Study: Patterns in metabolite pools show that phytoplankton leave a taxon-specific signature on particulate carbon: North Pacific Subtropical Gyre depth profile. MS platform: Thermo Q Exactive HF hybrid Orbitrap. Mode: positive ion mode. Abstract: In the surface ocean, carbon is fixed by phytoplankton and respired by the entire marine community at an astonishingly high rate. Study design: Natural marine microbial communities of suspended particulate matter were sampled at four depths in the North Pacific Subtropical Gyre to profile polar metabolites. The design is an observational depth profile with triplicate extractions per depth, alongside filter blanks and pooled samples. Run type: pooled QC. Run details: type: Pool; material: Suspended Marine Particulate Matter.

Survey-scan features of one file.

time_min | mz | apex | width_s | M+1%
0.31 | 154.990 | 1.4e6 | 30 | -
0.31 | 171.149 | 7.6e5 | 30 | -
0.40 | 126.103 | 1.2e6 | 15 | -
0.40 | 110.020 | 4.2e5 | 26 | -
0.50 | 131.082 | 2.1e6 | 30 | -
0.50 | 147.077 | 6.1e5 | 29 | 5
0.50 | 129.066 | 5.1e5 | 30 | -
0.52 | 101.071 | 1.5e6 | 30 | 4
0.52 | 163.133 | 1.3e6 | 28 | -
0.52 | 114.092 | 8.7e5 | 26 | 6
0.52 | 182.985 | 7.2e5 | 26 | 5
0.52 | 119.082 | 4.3e5 | 30 | 5
0.52 | 136.062 | 4.2e5 | 2 | -
0.58 | 141.007 | 3.8e5 | 2 | -
0.59 | 265.016 | 7.2e6 | 2 | 21
0.59 | 242.000 | 6.9e6 | 2 | 21
0.59 | 259.464 | 3.3e6 | 2 | 55
0.59 | 211.004 | 3.2e6 | 2 | 38
0.59 | 199.496 | 2.7e6 | 2 | 30
0.59 | 260.463 | 2.0e6 | 2 | 40
0.59 | 223.989 | 1.8e6 | 2 | 20
0.59 | 212.003 | 1.4e6 | 2 | 22
0.59 | 247.956 | 1.2e6 | 3 | 33
0.59 | 190.491 | 1.1e6 | 2 | 37
0.59 | 200.495 | 9.9e5 | 2 | -
0.59 | 218.984 | 9.6e5 | 2 | -
0.59 | 187.988 | 8.4e5 | 2 | -
0.59 | 273.462 | 6.9e5 | 2 | 48
0.59 | 327.963 | 6.5e5 | 2 | -
0.59 | 316.455 | 6.0e5 | 1 | 58
0.59 | 339.946 | 5.8e5 | 2 | 57
0.59 | 311.617 | 5.7e5 | 1 | -
0.59 | 311.951 | 5.7e5 | 2 | -
0.59 | 389.430 | 5.2e5 | 1 | -
0.59 | 191.489 | 5.2e5 | 2 | -
0.59 | 387.931 | 5.2e5 | 2 | 75
0.59 | 351.454 | 5.1e5 | 2 | -
0.59 | 388.930 | 5.1e5 | 1 | -
0.59 | 261.461 | 4.9e5 | 2 | -
0.59 | 340.945 | 4.6e5 | 4 | -
0.59 | 328.961 | 4.5e5 | 1 | -
0.59 | 178.983 | 4.4e5 | 2 | -
0.59 | 248.955 | 4.0e5 | 2 | -
0.59 | 384.953 | 4.0e5 | 1 | -
0.59 | 279.978 | 3.9e5 | 2 | -
0.59 | 146.030 | 2.8e6 | 3 | 12
0.59 | 169.046 | 2.3e6 | 3 | 13
0.59 | 352.453 | 6.6e5 | 2 | 62
0.59 | 330.941 | 5.2e5 | 2 | 67
0.59 | 319.433 | 4.9e5 | 2 | -
0.59 | 391.908 | 4.2e5 | 2 | -
0.59 | 334.429 | 4.2e5 | 2 | -
0.59 | 310.951 | 3.9e5 | 2 | -
0.59 | 274.460 | 3.8e5 | 2 | -
0.60 | 151.035 | 1.5e8 | 3 | 0
0.60 | 164.067 | 2.5e7 | 2 | 5
0.60 | 152.036 | 1.9e7 | 3 | 7
0.60 | 152.039 | 7.8e6 | 3 | 18
0.60 | 94.046 | 6.1e6 | 2 | -
0.60 | 192.062 | 4.5e6 | 3 | 11
0.60 | 94.546 | 8.0e5 | 2 | -
0.60 | 218.993 | 6.2e5 | 2 | -
0.60 | 207.485 | 5.9e5 | 2 | -
0.60 | 102.528 | 5.9e5 | 2 | -
0.60 | 265.967 | 5.6e5 | 3 | -
0.60 | 164.518 | 4.7e5 | 3 | -
0.60 | 128.020 | 6.4e7 | 3 | 3
0.60 | 110.009 | 3.7e7 | 3 | 2
0.60 | 124.042 | 2.8e7 | 2 | 6
0.60 | 129.020 | 8.3e6 | 3 | 6
0.60 | 143.505 | 4.0e6 | 3 | -
0.60 | 111.010 | 4.0e6 | 3 | 7
0.60 | 130.998 | 3.7e6 | 3 | -
0.60 | 118.035 | 3.2e6 | 3 | 14
0.60 | 316.978 | 2.5e6 | 3 | 22
0.60 | 323.092 | 1.5e6 | 3 | -
0.60 | 90.527 | 1.3e6 | 2 | -
0.60 | 293.962 | 1.2e6 | 3 | -
0.60 | 216.472 | 1.1e6 | 2 | 39
0.60 | 338.930 | 9.6e5 | 2 | 60
0.60 | 136.484 | 9.2e5 | 2 | -
0.60 | 278.961 | 8.8e5 | 2 | -
0.60 | 134.499 | 8.4e5 | 2 | -
0.60 | 295.462 | 8.1e5 | 3 | 41
0.60 | 185.498 | 7.6e5 | 3 | -
0.60 | 104.908 | 7.0e5 | 2 | -
0.60 | 169.067 | 7.0e5 | 3 | -
0.60 | 121.993 | 6.3e5 | 3 | -
0.60 | 212.952 | 5.9e5 | 2 | -
0.60 | 198.479 | 5.8e5 | 2 | -
0.60 | 94.547 | 5.7e5 | 2 | -
0.60 | 268.452 | 5.6e5 | 2 | -
0.60 | 240.042 | 5.0e5 | 3 | -
0.60 | 221.023 | 4.9e5 | 2 | -
0.60 | 217.470 | 4.8e5 | 2 | -
0.60 | 298.950 | 4.7e5 | 3 | -
0.60 | 185.999 | 4.6e5 | 2 | -
0.60 | 258.448 | 4.1e5 | 2 | -
0.60 | 309.940 | 4.1e5 | 3 | -
0.60 | 128.495 | 4.1e5 | 2 | -
